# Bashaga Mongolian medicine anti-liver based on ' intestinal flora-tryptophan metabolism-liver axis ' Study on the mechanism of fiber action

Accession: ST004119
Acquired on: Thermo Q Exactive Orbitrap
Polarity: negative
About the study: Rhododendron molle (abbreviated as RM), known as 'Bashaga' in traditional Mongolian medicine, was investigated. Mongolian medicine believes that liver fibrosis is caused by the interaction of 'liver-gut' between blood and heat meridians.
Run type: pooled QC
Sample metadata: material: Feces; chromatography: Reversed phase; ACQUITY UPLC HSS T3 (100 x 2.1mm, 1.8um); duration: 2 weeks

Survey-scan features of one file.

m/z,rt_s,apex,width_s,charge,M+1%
168.066,149,1.6e5,10,-,-
813.251,149,1.6e5,8,-,-
237.007,149,1.6e5,8,-,-
401.130,149,1.6e5,6,-,-
335.091,149,1.5e5,12,-,-
198.088,149,1.5e5,10,-,-
179.001,149,1.5e5,12,-,-
164.057,149,1.4e5,8,-,-
243.099,149,1.3e5,17,-,-
347.110,149,1.3e5,8,-,-
187.072,149,1.3e5,8,-,-
405.115,149,1.2e5,12,-,-
767.245,149,1.2e5,8,-,-
228.099,149,1.2e5,12,-,-
413.131,149,1.2e5,10,-,-
190.071,149,1.1e5,8,-,-
258.110,149,1.0e5,8,-,-
339.093,149,1.0e5,10,-,-
336.076,149,9.1e4,15,-,-
242.114,149,7.9e4,12,-,-
499.130,149,7.3e4,10,-,-
294.029,149,7.2e4,12,-,-
299.136,149,6.9e4,10,-,-
276.073,149,6.8e4,14,-,-
325.115,149,6.6e4,10,-,-
347.146,149,6.5e4,23,-,-
383.120,149,6.4e4,12,-,-
226.083,149,6.1e4,19,-,-
172.061,151,5.2e5,12,-,-
160.061,151,4.9e5,10,-,-
269.126,151,3.9e5,8,-,-
307.097,151,3.8e5,8,-,-
355.125,151,3.8e5,12,1,20
356.084,151,3.2e5,8,-,-
781.225,151,3.2e5,8,-,-
154.050,151,3.0e5,12,-,-
251.023,151,3.0e5,12,-,-
279.018,151,2.9e5,14,-,-
287.982,151,2.7e5,10,-,-
839.230,151,2.6e5,10,-,-
